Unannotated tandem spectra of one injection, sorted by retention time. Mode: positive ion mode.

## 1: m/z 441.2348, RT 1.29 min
m/z:
59.0632; 81.0728; 89.0589; 119.0887; 124.0835; 133.0857; 133.1044; 163.1243; 273.1395; 274.1398; 321.2213; 340.2106; 348.7246; 377.3499; 387.3262; 388.3243; 405.3356; 406.3644; 423.3420; 424.3351; 432.8327; 441.2361
Rel. Int.:
37; 3; 6; 7; 3; 7; 3; 9; 7; 5; 5; 37; 25; 4; 8; 4; 18; 6; 13; 4; 3; 100

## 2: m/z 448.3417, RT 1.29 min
m/z:
223.0518; 271.2078; 319.0437; 335.1775; 375.1098; 431.1728; 448.3423
Rel. Int.:
6; 3; 4; 3; 11; 83; 100

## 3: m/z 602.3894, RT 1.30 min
m/z:
184.0725; 526.3273; 544.3397; 602.3952
Rel. Int.:
9; 5; 100; 16

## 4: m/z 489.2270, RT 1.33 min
m/z:
59.0631; 105.0730; 119.0859; 120.0876; 135.0818; 281.1418; 282.1426; 369.1629; 416.2135; 418.3880; 429.2492; 436.3889; 454.3492; 471.3643; 472.2746; 472.3954; 489.2257
Rel. Int.:
24; 1; 3; 2; 2; 2; 2; 2; 10; 2; 1; 3; 1; 2; 15; 1; 100

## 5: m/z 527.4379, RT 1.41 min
m/z:
59.0628; 104.1091; 113.0953; 219.1695; 240.1092; 278.1895; 301.1482; 338.2834; 355.2919; 386.2812; 413.2286; 423.2466; 424.2541; 455.1821; 467.1411; 467.1812; 467.3002; 468.2778; 502.3255; 509.2903; 510.3935; 527.4438
Rel. Int.:
19; 5; 6; 4; 3; 2; 2; 2; 2; 8; 3; 2; 2; 2; 2; 2; 2; 23; 4; 7; 2; 100

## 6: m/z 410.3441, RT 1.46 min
m/z:
89.0577; 132.1360; 133.0871; 151.0972; 227.1851; 239.1501; 243.2104; 267.1554; 267.1680; 268.1649; 268.1814; 309.1947; 315.2726; 331.2754; 333.2749; 350.1781; 357.2799; 369.2328; 375.3038; 393.2863; 393.3208; 410.3455
Rel. Int.:
10; 10; 12; 5; 4; 49; 7; 7; 8; 19; 4; 3; 3; 4; 6; 12; 7; 4; 5; 5; 76; 100

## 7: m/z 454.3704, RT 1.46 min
m/z:
88.1088; 89.0606; 100.1153; 133.0852; 141.0919; 149.0234; 177.1116; 283.1721; 287.2610; 313.2737; 413.2650; 419.2987; 419.3247; 419.3487; 436.3676; 437.3463; 454.3747
Rel. Int.:
2; 5; 2; 7; 2; 4; 8; 20; 2; 41; 13; 2; 2; 2; 2; 56; 100

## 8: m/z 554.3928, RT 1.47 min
m/z:
184.0727; 478.3274; 496.3388; 554.3904
Rel. Int.:
24; 5; 100; 19

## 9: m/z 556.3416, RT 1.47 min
m/z:
89.0591; 133.0850; 141.0690; 177.1113; 278.1894; 371.2270; 498.3426; 503.4097; 521.4175; 539.4253; 556.3408
Rel. Int.:
3; 6; 27; 4; 100; 31; 8; 7; 26; 16; 14

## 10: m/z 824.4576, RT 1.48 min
m/z:
141.0682; 278.1891; 305.2477; 518.3107; 519.3102; 546.3455; 546.3679; 764.4663; 764.4985; 764.5248; 807.5341; 807.5574; 821.8224; 824.4498
Rel. Int.:
8; 37; 2; 3; 2; 2; 2; 1; 2; 3; 2; 1; 2; 100

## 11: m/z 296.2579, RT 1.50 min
m/z:
121.0286; 149.0234; 205.0856; 279.1582
Rel. Int.:
4; 100; 17; 16

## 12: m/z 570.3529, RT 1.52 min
m/z:
86.0984; 104.1087; 124.9988; 166.0685; 184.0723; 258.1105; 387.3029; 478.2616; 497.3376; 511.2743; 534.2800; 535.4030; 552.3476; 570.3547
Rel. Int.:
1; 3; 1; 1; 13; 1; 1; 1; 1; 3; 1; 1; 6; 100

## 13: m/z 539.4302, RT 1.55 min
m/z:
133.1037; 223.1698; 261.1102; 263.2411; 375.3619; 379.2839; 391.3562; 392.3613; 393.3688; 405.3750; 406.3798; 467.3964; 468.3793; 479.1990; 485.3972; 486.4036; 503.4131; 504.4131; 518.3267; 521.4232; 522.4149; 522.4318
Rel. Int.:
4; 6; 6; 4; 4; 9; 22; 5; 7; 8; 4; 6; 11; 4; 6; 6; 50; 25; 7; 100; 13; 5

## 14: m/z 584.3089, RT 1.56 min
m/z:
104.1068; 184.0744; 391.3552; 421.2274; 479.3214; 479.3507; 496.3411; 497.3440; 524.3336; 525.2385; 531.4315; 549.4502; 584.3085
Rel. Int.:
2; 2; 1; 4; 2; 2; 9; 31; 3; 15; 2; 4; 100

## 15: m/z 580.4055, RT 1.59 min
m/z:
184.0722; 301.1417; 302.1438; 522.3533
Rel. Int.:
26; 10; 9; 100

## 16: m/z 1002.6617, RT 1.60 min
m/z:
104.1070; 459.2494; 478.3331; 496.3377; 497.3383; 510.3461; 518.3196; 519.3410; 534.2990; 754.9693; 910.5696; 991.6713; 992.6447; 992.6797; 992.7173; 999.4200; 1002.6588
Rel. Int.:
1; 1; 1; 7; 1; 1; 6; 1; 5; 1; 1; 16; 1; 2; 1; 1; 100

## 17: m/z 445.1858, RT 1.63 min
m/z:
57.0727; 59.0634; 111.0215; 159.0772; 177.0630; 205.0432; 213.1635; 215.1414; 223.0529; 241.0634; 241.1932; 243.1766; 257.0309; 271.2066; 279.1141; 297.1211; 333.0671; 335.1760; 389.1272; 427.3211; 428.3734; 445.1909
Rel. Int.:
1; 1; 1; 1; 1; 1; 1; 1; 10; 1; 1; 1; 1; 4; 6; 1; 6; 3; 22; 1; 1; 100

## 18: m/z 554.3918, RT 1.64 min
m/z:
184.0733; 478.3304; 496.3402; 554.3942
Rel. Int.:
12; 8; 100; 15

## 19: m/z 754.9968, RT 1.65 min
m/z:
104.1078; 184.0734; 459.2513; 478.3262; 496.3402; 497.3430; 518.3217; 519.3256; 754.9919
Rel. Int.:
5; 8; 16; 7; 76; 6; 100; 8; 64

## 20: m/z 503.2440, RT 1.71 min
m/z:
59.0616; 88.1101; 105.0677; 105.1082; 119.0854; 133.0623; 225.1973; 249.1128; 314.2812; 323.2229; 331.2693; 369.1682; 383.1548; 443.2790; 444.2763; 467.3879; 468.3608; 485.2991; 485.3808; 485.4079; 486.3441; 503.2430
Rel. Int.:
7; 2; 6; 1; 10; 3; 1; 2; 3; 2; 3; 6; 6; 5; 7; 2; 1; 2; 2; 2; 11; 100

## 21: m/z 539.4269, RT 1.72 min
m/z:
59.0620; 119.0833; 223.1668; 261.1147; 343.2787; 379.2813; 391.3619; 392.3662; 407.3077; 457.4258; 459.2517; 467.3787; 468.3914; 479.2858; 485.3846; 485.4002; 486.4077; 503.4116; 504.3943; 504.4117; 521.4240; 522.4216
Rel. Int.:
5; 4; 4; 10; 3; 4; 14; 4; 8; 4; 4; 3; 4; 6; 4; 9; 13; 40; 5; 21; 100; 38

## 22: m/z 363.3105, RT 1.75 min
m/z:
89.0618; 133.0854; 149.0236; 177.1088; 195.1226; 242.9502; 242.9883; 251.0496; 281.1779; 285.1643; 286.1688; 303.0587; 303.1742; 303.2193; 310.2486; 318.2650; 322.2054; 328.2977; 346.0083; 346.0225; 346.2667; 347.0293
Rel. Int.:
28; 22; 5; 6; 100; 11; 16; 13; 53; 20; 8; 12; 5; 14; 5; 5; 8; 6; 20; 12; 8; 7

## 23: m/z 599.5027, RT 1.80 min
m/z:
59.0631; 301.1371; 319.1942; 364.1815; 470.2292; 526.2800; 526.3029; 541.3667; 544.3245; 564.4305; 582.3720; 599.4967
Rel. Int.:
6; 1; 28; 1; 1; 1; 2; 2; 1; 1; 1; 100

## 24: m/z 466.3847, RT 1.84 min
m/z:
198.0779; 221.1302; 225.1737; 235.1503; 236.1516; 238.1621; 277.2142; 279.2244; 293.2313; 305.2616; 319.1977; 329.2623; 331.1423; 332.1443; 371.3374; 389.3438; 395.3368; 403.3554; 413.3452; 431.3500; 449.3639; 466.3877
Rel. Int.:
4; 14; 6; 11; 32; 9; 8; 7; 6; 5; 5; 6; 12; 24; 7; 24; 12; 70; 73; 100; 69; 60

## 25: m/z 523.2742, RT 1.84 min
m/z:
59.0618; 86.0973; 104.1076; 105.1103; 124.9986; 184.0728; 185.0757; 340.2924; 505.3475; 521.6951
Rel. Int.:
5; 3; 22; 6; 6; 100; 28; 6; 65; 5

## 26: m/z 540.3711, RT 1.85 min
m/z:
104.1078; 184.0728; 315.3093; 375.3280; 437.2147; 469.3986; 477.3737; 482.3598; 487.3943; 487.4166; 504.4149; 505.4091; 505.4273; 522.3458; 522.3808; 522.4291; 523.4100; 523.4370; 540.3651
Rel. Int.:
3; 9; 2; 3; 2; 3; 2; 52; 2; 8; 2; 10; 12; 4; 2; 13; 4; 16; 100

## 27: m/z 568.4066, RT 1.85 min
m/z:
184.0733; 492.3472; 510.3564; 568.4089
Rel. Int.:
19; 5; 100; 17

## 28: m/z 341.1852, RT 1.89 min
m/z:
59.0636; 152.0619; 165.0660; 167.0888; 228.0820; 228.1054; 281.1817; 323.1952; 341.1883
Rel. Int.:
4; 4; 4; 4; 2; 2; 3; 11; 100

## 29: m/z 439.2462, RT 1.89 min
m/z:
119.0882; 135.0808; 207.1020; 263.1269; 305.1743; 319.1963; 320.1974; 379.2161; 422.3551; 439.2465
Rel. Int.:
4; 5; 4; 5; 4; 100; 4; 26; 5; 77

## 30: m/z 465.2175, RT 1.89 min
m/z:
119.0840; 220.1246; 223.1453; 224.1703; 225.0642; 235.1475; 237.1639; 259.0134; 281.1060; 299.1139; 313.1383; 331.1467; 345.2098; 388.3204; 405.1774; 409.1215; 412.3336; 429.3411; 430.3392; 447.3605; 448.2407; 448.3442
Rel. Int.:
5; 26; 9; 5; 5; 100; 25; 5; 5; 7; 20; 53; 6; 5; 6; 6; 17; 7; 14; 14; 6; 29

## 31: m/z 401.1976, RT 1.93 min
m/z:
109.0995; 157.1041; 261.1522; 319.1151; 319.1903; 319.2134; 341.1860; 343.3185; 383.3382; 401.1990
Rel. Int.:
1; 1; 2; 2; 13; 2; 16; 1; 1; 100

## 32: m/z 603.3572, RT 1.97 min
m/z:
59.0697; 71.0620; 73.0749; 101.1060; 101.1182; 301.1362; 323.1821; 325.2105; 451.2179; 487.1491; 532.3504; 543.2186; 545.3431; 559.2186; 585.4106
Rel. Int.:
5; 3; 4; 10; 3; 14; 4; 100; 4; 9; 21; 5; 22; 5; 7

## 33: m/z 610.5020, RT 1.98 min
m/z:
139.1110; 279.2288; 281.2543; 295.2319; 389.3441; 403.3673; 419.3483; 427.3523; 435.3358; 435.3528; 463.3296; 463.3721; 481.3690; 494.2877; 510.3552; 539.4476; 548.3000; 550.2978; 557.4503; 575.4661; 593.4785; 610.5035
Rel. Int.:
3; 12; 4; 4; 10; 4; 3; 3; 4; 7; 3; 4; 4; 4; 18; 9; 14; 4; 32; 100; 66; 50

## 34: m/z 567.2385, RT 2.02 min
m/z:
59.0627; 377.3393; 447.2778; 496.4460; 507.3239; 507.3640; 508.3886; 509.3826; 510.3540; 523.2080; 526.2468; 531.4299; 531.4662; 532.4368; 532.4573; 549.3090; 549.4467; 550.2711; 550.3416; 550.4210; 550.4606; 567.2391
Rel. Int.:
11; 1; 1; 1; 1; 1; 1; 7; 2; 1; 4; 1; 1; 2; 2; 1; 2; 1; 2; 1; 1; 100

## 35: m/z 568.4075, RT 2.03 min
m/z:
184.0725; 492.3450; 510.3557; 568.4040
Rel. Int.:
13; 6; 100; 26

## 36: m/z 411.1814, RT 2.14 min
m/z:
132.1357; 133.0642; 135.0819; 151.0743; 155.0938; 177.1715; 217.0605; 221.1428; 261.0975; 277.1017; 296.1811; 296.1985; 304.6921; 310.1600; 310.1780; 351.2222; 371.2389; 375.3238; 393.3287; 411.1812
Rel. Int.:
4; 76; 7; 3; 4; 9; 2; 5; 13; 10; 20; 3; 17; 3; 4; 3; 9; 11; 12; 100

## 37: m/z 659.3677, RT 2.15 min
m/z:
87.0559; 128.1232; 129.1017; 339.2730; 345.2067; 460.2867; 553.2546; 563.3124; 599.2833; 599.3782; 659.3759
Rel. Int.:
10; 3; 57; 2; 3; 3; 8; 3; 3; 2; 100

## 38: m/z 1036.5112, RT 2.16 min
m/z:
119.0846; 397.2027; 411.1809; 531.2733; 547.2692; 548.2985; 1036.5095
Rel. Int.:
3; 7; 3; 100; 3; 52; 60

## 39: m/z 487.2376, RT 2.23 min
m/z:
59.0623; 69.0708; 133.0411; 146.9804; 151.0505; 209.0876; 217.0967; 219.0467; 225.0707; 235.1077; 281.0680; 341.3040; 430.0925; 431.1839; 434.3629; 443.3083; 443.3313; 444.2680; 487.2360
Rel. Int.:
1; 1; 1; 1; 3; 1; 7; 1; 1; 21; 15; 1; 1; 3; 2; 2; 1; 2; 100

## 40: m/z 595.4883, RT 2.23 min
m/z:
263.2405; 279.2318; 317.1128; 317.1840; 391.3570; 405.3714; 417.3229; 421.3616; 435.3504; 477.3864; 523.4435; 535.1868; 535.3022; 535.3676; 541.4601; 542.4579; 559.4752; 560.4763; 577.4852; 578.4919; 595.4906
Rel. Int.:
3; 9; 16; 8; 15; 13; 3; 5; 13; 4; 3; 6; 8; 4; 10; 5; 51; 21; 100; 8; 88

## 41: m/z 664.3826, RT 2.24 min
m/z:
105.0693; 133.0976; 184.0731; 259.1681; 487.2856; 517.2273; 527.2894; 535.2238; 535.2506; 546.3360; 546.3682; 570.2183; 570.2605; 573.2833; 604.2795; 604.3582; 604.3978; 620.4390; 647.3670; 647.4253; 647.4528; 664.3879
Rel. Int.:
1; 2; 7; 2; 3; 2; 4; 1; 2; 2; 2; 3; 3; 2; 4; 2; 2; 2; 20; 2; 2; 100

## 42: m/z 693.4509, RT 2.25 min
m/z:
377.2011; 573.4182; 633.4371; 651.4368; 693.4565
Rel. Int.:
3; 21; 23; 2; 100

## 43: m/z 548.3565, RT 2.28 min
m/z:
119.0853; 133.0645; 263.1283; 307.1180; 397.2024; 411.1825; 489.2838; 531.2741; 548.3575
Rel. Int.:
27; 6; 9; 4; 10; 6; 7; 100; 32

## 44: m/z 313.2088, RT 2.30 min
m/z:
91.0551; 119.0839; 121.0271; 149.0238; 205.0857; 239.0776; 295.1951; 295.2769; 296.1949; 313.2111
Rel. Int.:
72; 3; 4; 83; 39; 10; 100; 7; 6; 15

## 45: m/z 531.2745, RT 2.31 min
m/z:
111.0453; 117.0695; 119.0852; 133.0652; 235.1496; 243.1024; 263.1256; 279.1210; 307.1149; 397.1996; 411.1820; 471.3102; 472.3055; 531.2745
Rel. Int.:
1; 1; 40; 9; 3; 1; 6; 2; 5; 10; 7; 1; 6; 100

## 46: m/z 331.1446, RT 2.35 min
m/z:
91.0531; 92.0605; 98.9854; 119.0853; 149.0217; 150.0271; 205.0960; 206.0896; 219.1192; 220.1250; 223.1510; 225.0710; 234.1370; 235.1484; 236.1183; 237.1669; 251.1469; 281.1113; 282.2479; 313.1415; 314.1518; 331.1471
Rel. Int.:
7; 6; 5; 6; 10; 7; 9; 6; 3; 72; 7; 5; 5; 75; 10; 4; 10; 5; 4; 4; 5; 100

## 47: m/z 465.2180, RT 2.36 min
m/z:
131.0857; 165.0497; 197.0798; 207.1141; 220.1231; 223.1483; 225.0622; 235.1473; 236.1220; 237.1599; 237.1699; 251.1529; 281.1142; 293.3033; 299.1216; 331.1480; 405.0059; 405.3127; 412.3445; 447.3680; 448.3486; 465.2202
Rel. Int.:
7; 5; 5; 6; 39; 20; 5; 95; 7; 15; 6; 9; 6; 5; 19; 100; 4; 8; 8; 6; 7; 31

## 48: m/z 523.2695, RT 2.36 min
m/z:
59.0623; 184.0751; 185.0727; 185.0796; 235.1444; 331.1469; 341.2984; 403.2190; 447.2867; 463.2343; 465.2309; 469.3804; 469.4130; 487.4394; 505.3427; 505.3755; 505.4070; 505.4300; 505.4604; 506.3438; 506.3675; 523.2698
Rel. Int.:
11; 9; 2; 2; 5; 5; 2; 17; 6; 3; 2; 2; 2; 2; 2; 4; 2; 10; 2; 2; 10; 100

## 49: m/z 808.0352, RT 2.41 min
m/z:
487.2785; 488.2838; 546.3507; 547.3587; 808.0328
Rel. Int.:
23; 5; 100; 10; 27

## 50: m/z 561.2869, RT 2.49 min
m/z:
59.0632; 282.2385; 319.2194; 321.2336; 377.0810; 433.1297; 441.1632; 479.2082; 501.1957; 501.3354; 543.4818; 559.5023; 561.2877
Rel. Int.:
8; 1; 1; 1; 1; 1; 8; 1; 1; 3; 1; 1; 100

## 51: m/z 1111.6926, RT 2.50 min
m/z:
473.3561; 487.2752; 546.3508; 1111.7030
Rel. Int.:
3; 4; 100; 45

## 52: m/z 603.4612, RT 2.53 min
m/z:
321.2114
Rel. Int.:
100

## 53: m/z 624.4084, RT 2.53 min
m/z:
59.0625; 113.0547; 504.3059; 520.1674; 553.4702; 571.4838; 589.4362; 589.4792; 607.4539; 607.4852; 624.4104
Rel. Int.:
10; 1; 3; 2; 2; 3; 4; 7; 3; 8; 100

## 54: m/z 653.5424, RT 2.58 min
m/z:
525.1772; 581.2405; 637.3057; 653.5485
Rel. Int.:
10; 39; 100; 7

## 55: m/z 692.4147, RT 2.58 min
m/z:
119.0866; 545.2493; 563.2684; 563.2936; 619.3345; 675.3894; 692.4227
Rel. Int.:
7; 5; 12; 4; 3; 100; 64

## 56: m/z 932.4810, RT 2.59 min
m/z:
581.2433; 637.3079; 654.3306; 932.4844
Rel. Int.:
12; 100; 48; 8

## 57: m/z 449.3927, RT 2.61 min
m/z:
59.0623; 155.0832; 389.2255; 391.2577; 403.3636; 413.3263; 413.3482; 431.3560
Rel. Int.:
83; 4; 31; 14; 69; 7; 36; 100

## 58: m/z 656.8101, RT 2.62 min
m/z:
525.1872; 526.1877; 527.1816; 581.2433; 582.2462; 583.2481; 584.2544; 637.3055; 638.3039; 639.3115; 640.3141; 648.2937; 654.3311; 656.8098
Rel. Int.:
3; 4; 8; 28; 10; 40; 11; 77; 7; 100; 40; 4; 12; 26

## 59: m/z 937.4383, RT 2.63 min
m/z:
301.1419; 659.2891; 937.4431
Rel. Int.:
35; 87; 100

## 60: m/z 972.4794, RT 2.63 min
m/z:
581.2438; 637.3075; 638.3101; 654.3341; 655.3367; 972.4834
Rel. Int.:
14; 100; 22; 35; 6; 29

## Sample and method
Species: Homo sapiens
Clinical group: Normoglycemic
Method: reversed-phase LC-MS QTOF positive mode
Material: plasma
Neuropathy: Neuropathy
Title: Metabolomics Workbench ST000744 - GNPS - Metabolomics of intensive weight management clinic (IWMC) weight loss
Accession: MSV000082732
